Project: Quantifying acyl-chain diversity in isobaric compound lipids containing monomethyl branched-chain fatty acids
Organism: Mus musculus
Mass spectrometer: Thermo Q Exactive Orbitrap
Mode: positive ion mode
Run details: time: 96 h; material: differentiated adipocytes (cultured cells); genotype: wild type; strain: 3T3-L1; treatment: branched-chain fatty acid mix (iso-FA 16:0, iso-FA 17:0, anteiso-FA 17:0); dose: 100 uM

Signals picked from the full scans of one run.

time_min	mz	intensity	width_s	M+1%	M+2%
28.46	848.7697	7.4e5	2	61	-
28.46	824.7690	5.7e5	2	57	-
28.46	836.7697	5.0e5	2	53	-
28.46	834.7544	4.1e5	2	46	-
28.46	846.7534	3.6e5	2	57	-
28.46	794.7223	3.5e5	2	41	-
28.46	876.8010	3.5e5	2	66	-
28.46	864.7995	3.2e5	2	60	-
28.46	838.7828	2.9e5	2	49	11
28.46	862.7860	2.8e5	2	68	-
28.46	818.7231	2.7e5	2	52	-
28.46	878.8143	2.6e5	2	47	-
28.46	808.7383	2.4e5	3	57	-
28.46	792.7066	2.2e5	2	46	-
28.46	874.7856	2.1e5	2	43	-
28.48	565.5544	7.9e5	7	42	10
28.48	843.7771	3.4e5	7	60	22
28.48	838.8215	7.2e5	7	59	18
28.48	537.5237	3.3e5	7	44	-
28.51	886.8370	3.8e5	8	81	-
28.55	935.8826	5.4e5	21	-	-
28.58	369.3509	3.4e5	6	34	-
28.61	820.7383	4.8e5	3	-	-
28.61	836.7692	4.7e5	2	-	-
28.61	823.7575	3.7e5	2	-	-
28.61	834.7547	2.7e5	2	68	-
28.61	862.7858	2.3e5	2	61	-
28.61	838.7826	2.3e5	2	51	-
28.61	974.9098	2.1e5	9	-	-
28.68	852.8373	2.5e5	8	55	-
28.69	822.7540	1.1e6	1	54	-
28.69	848.7696	8.7e5	1	53	-
28.69	850.7846	8.7e5	1	55	27
28.69	820.7385	8.6e5	1	55	-
28.69	836.7690	6.0e5	1	50	-
28.69	824.7683	5.9e5	1	-	-
28.69	834.7538	3.8e5	1	48	-
28.69	794.7230	3.5e5	1	-	-
28.69	864.8000	3.4e5	1	64	-
28.69	846.7538	3.3e5	1	68	-
28.69	838.7842	3.2e5	1	51	-
28.69	876.8001	3.2e5	1	-	-
28.69	808.7373	3.0e5	1	57	-
28.69	862.7850	2.9e5	1	63	-
28.69	878.8145	2.7e5	1	69	-
28.69	818.7233	2.6e5	1	49	-
28.74	822.7539	1.1e6	2	58	-
28.74	850.7850	9.7e5	2	52	-
28.74	820.7387	9.3e5	2	59	-
28.74	848.7693	8.7e5	2	58	-
28.74	824.7688	7.4e5	2	56	13
28.74	836.7696	6.4e5	2	62	-
28.74	864.7996	4.5e5	2	54	-
28.74	876.8011	4.4e5	2	54	-
28.74	834.7540	4.1e5	2	60	-
28.74	838.7846	3.7e5	2	53	-
28.74	862.7855	3.2e5	2	52	-
28.74	846.7540	3.1e5	2	-	-
28.74	794.7225	3.1e5	2	61	-
28.74	808.7378	2.9e5	2	71	-
28.74	878.8139	2.8e5	2	66	-
28.74	810.7528	2.2e5	2	46	-
28.74	874.7850	2.1e5	2	70	-
28.76	934.8792	7.6e5	22	-	-
28.79	850.7847	6.2e5	3	-	-
28.79	818.7231	2.2e5	3	-	-
28.81	822.7536	7.2e5	3	62	-
28.81	820.7384	5.6e5	3	59	-
28.81	848.7693	5.1e5	3	-	-
28.81	851.7887	3.1e5	3	-	-
28.81	846.7539	2.7e5	3	55	-
28.81	834.7540	2.6e5	3	61	-
28.81	794.7223	2.6e5	3	-	-
28.83	909.8672	4.5e5	9	35	18
28.85	908.8634	7.4e5	10	-	-
28.88	369.3509	2.4e5	6	-	-
28.90	822.7538	1.2e6	1	56	-
28.90	850.7845	1.0e6	1	59	-
28.90	820.7384	8.5e5	2	56	-
28.90	848.7691	7.6e5	1	65	-
28.90	824.7686	6.9e5	1	55	16
28.90	836.7693	6.6e5	1	59	-
28.90	864.7996	4.9e5	1	50	-
28.90	834.7542	4.5e5	1	56	-
28.90	876.8009	4.3e5	2	52	-
28.90	838.7830	3.8e5	1	47	-
28.90	862.7851	3.7e5	1	56	-
28.90	808.7379	3.6e5	1	59	-
28.90	878.8144	3.3e5	2	51	-
28.90	846.7540	3.2e5	1	62	-
28.90	794.7218	3.1e5	1	57	-
28.90	818.7227	2.6e5	1	54	-
28.90	810.7535	2.4e5	1	53	-
28.90	806.7225	2.2e5	1	36	-
28.92	948.8947	3.4e5	11	70	-
28.95	834.8260	3.1e5	8	59	22
29.04	822.7540	1.0e6	2	50	-
29.04	850.7849	9.3e5	2	57	-
29.04	848.7697	7.7e5	2	50	-
29.04	820.7386	7.0e5	2	63	-
29.04	836.7692	6.2e5	2	61	-
29.04	824.7686	5.9e5	2	52	-
29.04	834.7544	4.4e5	2	63	-
29.04	864.8000	4.4e5	2	66	26
29.04	862.7856	3.9e5	2	46	-
29.04	838.7842	3.6e5	2	46	-
29.04	808.7377	3.5e5	2	57	-
29.04	876.8015	3.1e5	3	64	-
29.04	794.7222	2.9e5	2	58	-
29.04	878.8146	2.7e5	2	59	-
29.04	846.7541	2.7e5	2	60	-
29.04	810.7527	2.3e5	3	-	-
29.10	850.7846	1.5e6	1	54	-
29.10	848.7694	1.4e6	1	60	-
29.10	820.7384	1.3e6	1	55	-
29.10	836.7692	1.1e6	1	52	-
29.10	824.7688	1.1e6	1	44	13
29.10	864.8000	6.6e5	1	59	-
29.10	834.7538	6.3e5	1	64	-
29.10	876.8006	6.1e5	1	65	-
29.10	862.7849	5.7e5	1	58	-
29.10	838.7835	5.6e5	1	48	-
29.10	794.7222	5.1e5	1	53	-
29.10	808.7377	5.0e5	1	-	-
29.10	846.7539	5.0e5	1	65	-
29.10	878.8150	4.8e5	1	60	-
29.10	818.7226	4.0e5	1	-	-
29.10	810.7528	3.8e5	1	52	-
29.10	874.7856	3.2e5	1	58	-
29.10	796.7364	3.1e5	1	61	-
29.10	792.7062	2.9e5	1	57	-
29.10	806.7222	2.8e5	1	-	-
29.10	890.8164	2.8e5	2	55	-
29.10	892.8299	2.5e5	1	54	-
29.17	850.7846	6.6e5	2	56	29
29.17	836.7689	4.4e5	2	60	-
29.17	824.7684	4.3e5	2	51	-
29.17	823.7573	4.2e5	2	-	-
29.17	864.8002	3.4e5	2	52	-
29.17	834.7538	3.0e5	2	56	-
29.17	838.7832	2.6e5	2	53	-
29.17	876.8009	2.5e5	2	64	-
29.17	862.7854	2.4e5	2	63	-
29.17	808.7385	2.4e5	2	58	-
29.22	822.7537	9.2e5	2	-	-
29.22	820.7388	6.8e5	1	68	-
29.22	848.7696	6.7e5	2	63	-
29.22	876.8013	3.4e5	1	-	-
29.22	846.7540	3.0e5	1	61	-
29.22	794.7223	2.8e5	2	49	-
29.22	818.7232	2.4e5	1	-	-
29.24	988.9261	2.2e5	8	-	-
29.31	822.7536	7.7e5	1	53	-
29.31	820.7384	6.9e5	1	49	-
29.31	848.7699	5.7e5	1	60	-
29.31	794.7219	2.7e5	1	52	-
29.31	834.7537	2.5e5	1	-	-
29.31	846.7539	2.3e5	1	-	-
29.31	864.7998	2.1e5	3	51	-
29.35	822.7538	6.5e5	1	61	-
29.35	824.7686	3.8e5	3	48	-
29.35	849.7730	3.3e5	1	-	-
29.35	834.7535	2.5e5	1	-	-
29.43	820.7386	8.1e5	2	56	-
29.43	848.7694	7.0e5	2	54	-
29.43	834.7536	3.8e5	2	59	-
29.43	846.7539	3.1e5	2	60	-
29.43	808.7381	3.0e5	4	50	-
29.43	818.7224	2.7e5	2	-	-
29.43	822.7537	9.7e5	2	56	-
29.43	851.7885	3.2e5	2	-	-
29.43	794.7220	2.7e5	2	-	-
29.43	862.7852	2.5e5	2	65	-
29.46	836.7687	5.5e5	2	-	-
29.46	876.8002	3.7e5	2	-	-
29.46	838.7832	2.8e5	2	-	-
29.46	852.7969	2.7e5	4	44	-
29.46	865.8039	2.2e5	2	-	-
29.46	874.7850	2.1e5	3	-	-
29.54	850.7846	8.6e5	3	61	-
29.54	824.7682	6.8e5	3	50	18
29.54	836.7691	5.6e5	3	56	-
29.54	864.8001	4.2e5	2	68	-
29.54	876.8010	3.6e5	3	71	-
29.54	838.7839	3.6e5	3	60	-
29.54	862.7857	3.2e5	3	54	-
29.54	878.8152	3.0e5	3	58	-
29.55	822.7538	1.4e6	3	48	-
29.55	820.7384	1.0e6	3	66	-
29.55	848.7696	9.4e5	3	61	-
29.55	962.9107	4.8e5	11	68	-
29.55	834.7536	4.4e5	3	63	-
29.55	794.7221	4.2e5	3	53	-
29.55	846.7537	4.1e5	3	60	-
29.55	818.7227	3.6e5	3	59	-
29.55	808.7385	3.5e5	3	56	-
29.55	792.7067	2.8e5	2	49	-
29.55	874.7862	2.5e5	3	61	-
29.62	822.7536	6.6e5	1	71	-
29.62	820.7383	5.9e5	1	50	-
29.62	848.7695	5.8e5	1	55	-
29.62	851.7892	3.5e5	1	-	-
29.62	794.7224	2.1e5	1	-	-
29.65	391.2633	3.7e5	8	-	-
29.68	822.7541	1.1e6	3	56	-
29.68	850.7848	9.3e5	2	52	-
29.68	820.7387	9.0e5	3	54	-
29.68	848.7694	9.0e5	2	57	-
29.68	824.7681	6.8e5	2	49	14
29.68	836.7693	6.3e5	2	51	-
29.68	834.7539	4.5e5	2	51	-
29.68	864.8001	4.3e5	2	63	-
29.68	876.8013	3.7e5	2	67	-
29.68	838.7841	3.5e5	2	46	-
29.68	808.7378	3.5e5	3	54	-
29.68	862.7853	3.2e5	2	61	-
29.68	846.7540	3.1e5	3	67	-
29.68	794.7218	3.0e5	3	45	-
29.68	878.8149	2.9e5	2	43	-
29.68	818.7225	2.7e5	3	58	-
29.68	810.7537	2.4e5	2	41	-
29.73	936.8951	4.1e5	8	71	-
29.75	822.7535	7.0e5	1	52	-
29.75	850.7845	5.6e5	1	58	28
29.75	848.7693	4.9e5	1	52	-
29.75	820.7388	4.8e5	1	64	-
29.75	836.7692	3.8e5	1	62	-
29.75	824.7693	3.8e5	1	49	-
29.75	834.7537	2.5e5	1	60	-
29.75	808.7375	2.3e5	1	56	-
29.75	864.7997	2.3e5	1	51	-
29.75	794.7223	2.1e5	1	-	-
29.85	822.7536	9.9e5	1	56	-
29.85	820.7383	8.5e5	1	53	-
29.85	848.7690	7.4e5	1	53	-
29.85	850.7846	6.7e5	2	50	-
29.85	836.7688	4.0e5	2	55	-
29.85	834.7536	3.7e5	1	40	-
29.85	794.7220	2.9e5	2	61	-
29.85	808.7371	2.8e5	2	49	-
29.85	846.7532	2.7e5	2	59	-
29.85	864.8005	2.6e5	2	53	-
29.85	818.7224	2.6e5	1	52	-
29.85	876.8009	2.6e5	2	63	-
29.85	838.7840	2.5e5	2	-	-
29.85	862.7864	2.3e5	2	57	-
29.88	862.8578	2.9e5	8	68	23
29.98	822.7540	1.2e6	1	54	-
29.98	820.7386	8.8e5	1	56	-
29.98	850.7850	8.4e5	1	62	-
29.98	848.7692	7.7e5	1	62	-
29.98	824.7681	6.8e5	1	48	-
29.98	836.7695	6.0e5	1	62	-
29.98	834.7544	4.0e5	1	61	-
29.98	864.8000	3.8e5	1	63	-
29.98	876.8010	3.5e5	1	63	-
29.98	846.7534	3.4e5	1	55	-
29.98	862.7854	3.4e5	1	54	-
29.98	838.7834	3.3e5	1	43	-
29.98	808.7382	3.1e5	1	-	-
29.98	794.7221	3.0e5	1	62	-
29.98	818.7228	2.9e5	2	-	-
29.98	878.8150	2.7e5	1	72	-
29.98	890.8159	2.2e5	2	-	-
29.98	810.7531	2.1e5	1	59	-
30.04	864.8004	4.1e5	2	68	-
30.05	822.7538	9.4e5	2	55	-
30.05	850.7846	8.5e5	2	50	-
30.05	848.7693	7.0e5	2	56	-
30.05	820.7385	6.7e5	2	56	-
30.05	836.7694	6.3e5	2	56	-
30.05	824.7684	5.8e5	2	55	16
30.05	834.7543	3.5e5	2	64	-
30.05	876.8008	3.3e5	2	79	-
30.05	808.7380	3.3e5	2	46	-
30.05	838.7838	3.2e5	2	50	-
30.05	862.7852	2.8e5	3	61	-
30.05	794.7223	2.7e5	2	48	-
30.05	878.8153	2.6e5	2	65	-
30.05	846.7539	2.6e5	2	59	-
30.06	818.7227	2.3e5	2	59	-
30.14	822.7535	1.0e6	2	56	-
30.14	820.7382	9.2e5	2	58	-
30.14	848.7692	7.7e5	2	60	-
30.14	850.7845	7.3e5	2	54	29
30.14	836.7692	4.9e5	2	52	-
30.14	834.7537	3.5e5	2	54	-
30.14	794.7218	3.4e5	2	57	-
30.14	846.7534	3.3e5	2	56	-
30.14	876.8004	3.3e5	2	52	-
30.14	808.7382	3.2e5	2	44	-
30.14	862.7851	3.1e5	2	50	-
30.14	864.7996	2.8e5	2	62	-
30.14	818.7225	2.7e5	2	66	-
30.14	878.8147	2.5e5	2	42	-
30.14	792.7062	2.2e5	2	-	-
30.36	822.7536	5.7e5	1	56	-
30.36	820.7385	4.9e5	1	61	-
30.36	850.7849	4.8e5	1	53	-
30.36	848.7691	4.4e5	1	66	-
30.36	824.7684	3.8e5	1	51	15
30.36	836.7688	3.3e5	1	69	-
30.36	834.7535	2.7e5	1	51	-
30.36	864.7996	2.3e5	1	61	-
30.36	846.7537	2.3e5	1	47	-
30.36	808.7387	2.1e5	1	50	-
30.45	820.7384	1.7e6	1	50	-
30.45	848.7695	1.5e6	1	53	-
30.45	836.7690	1.4e6	1	55	-
30.45	824.7679	1.2e6	1	49	-
30.45	834.7537	9.3e5	1	57	-
30.45	864.7998	8.7e5	1	61	-
30.45	808.7378	7.0e5	1	57	-
30.45	862.7848	7.0e5	1	63	-
30.45	876.8007	6.6e5	1	60	-
30.45	794.7226	5.6e5	1	58	-
30.45	878.8146	5.1e5	1	61	-
30.45	846.7533	4.9e5	1	72	-
30.45	810.7522	4.7e5	2	46	-
30.45	818.7222	4.6e5	1	-	-
30.45	874.7852	3.6e5	1	-	-
30.45	796.7372	3.4e5	1	47	-
30.45	890.8156	3.3e5	2	60	-
30.45	792.7065	3.1e5	2	-	-
30.45	892.8301	2.9e5	2	54	-
30.45	806.7230	2.8e5	2	-	-
30.45	904.8312	2.4e5	2	-	-
30.49	822.7535	6.1e5	1	48	-
30.49	850.7841	4.8e5	1	64	-
30.49	820.7387	4.7e5	1	49	-
30.49	848.7694	4.5e5	1	55	-
30.49	824.7683	3.3e5	1	68	15
30.49	836.7689	3.2e5	1	59	-
30.49	864.8002	2.5e5	1	52	-
30.49	838.7831	2.2e5	1	-	-
30.49	876.8006	2.1e5	1	73	-
30.49	834.7538	2.1e5	2	67	-
30.81	836.7687	1.5e6	1	53	-
30.81	824.7677	1.3e6	1	53	17
30.81	834.7538	9.8e5	1	60	-
30.81	864.7999	9.1e5	1	60	25
30.81	808.7381	8.8e5	1	51	-
30.81	876.8003	8.2e5	1	57	-
30.81	862.7847	7.9e5	1	60	-
30.81	838.7828	7.6e5	1	46	-
30.81	846.7534	7.5e5	1	55	-
30.81	794.7223	7.5e5	1	51	-
30.81	878.8146	6.0e5	1	57	-
30.81	818.7225	5.9e5	1	55	-
30.81	810.7524	5.3e5	1	53	-
30.81	806.7223	4.4e5	1	53	-
30.81	796.7371	4.4e5	1	52	-
30.81	792.7066	4.1e5	2	52	-
30.81	874.7851	3.7e5	1	72	-
30.81	892.8306	3.3e5	2	51	-
30.81	890.8149	3.1e5	2	71	-
30.81	906.8464	2.7e5	1	53	-
30.81	920.8617	2.2e5	3	-	-
30.81	904.8315	2.1e5	1	70	-
30.86	834.7535	1.7e6	1	60	-
30.86	846.7538	1.5e6	1	53	-
30.86	794.7223	1.4e6	1	58	-
30.86	808.7381	1.4e6	1	55	-
30.86	818.7227	1.2e6	1	68	-
30.86	876.8000	1.2e6	1	63	-
30.86	862.7849	1.1e6	1	56	-
30.86	864.7997	9.3e5	1	59	-
30.86	792.7068	9.0e5	2	65	-
30.86	806.7227	8.4e5	1	54	-
30.86	796.7367	7.7e5	1	50	-
30.86	874.7850	7.6e5	1	63	-
30.86	878.8143	7.2e5	1	58	-
30.86	810.7527	6.8e5	1	45	-
30.86	890.8160	4.8e5	2	-	-
30.86	832.7381	4.5e5	3	-	-
30.86	892.8312	4.2e5	2	48	-
30.86	860.7690	3.8e5	3	-	-
30.86	904.8316	3.6e5	1	-	-
30.86	906.8464	3.3e5	1	56	-
30.86	827.7084	3.3e5	2	47	-
30.86	549.4873	3.1e5	2	-	-
30.86	902.8159	2.5e5	2	76	-
30.86	825.6942	2.4e5	3	74	-
30.86	853.7241	2.2e5	3	-	-
30.93	836.7689	1.6e6	1	56	-
30.93	824.7675	1.5e6	1	49	-
30.93	834.7535	1.1e6	1	61	-
30.93	864.7997	1.0e6	1	59	28
30.93	808.7379	8.8e5	1	61	-
30.93	876.8004	8.7e5	1	62	-
30.93	862.7848	8.6e5	1	57	-
30.93	838.7830	8.3e5	1	46	-
30.93	794.7222	7.4e5	1	52	-
30.93	878.8150	6.8e5	1	58	28
30.93	846.7536	6.4e5	1	66	-
30.93	818.7224	5.7e5	1	67	-
30.93	810.7519	5.4e5	1	60	-
30.93	806.7227	4.8e5	2	-	-
30.93	796.7369	4.6e5	1	47	-
30.93	874.7848	4.4e5	1	67	-
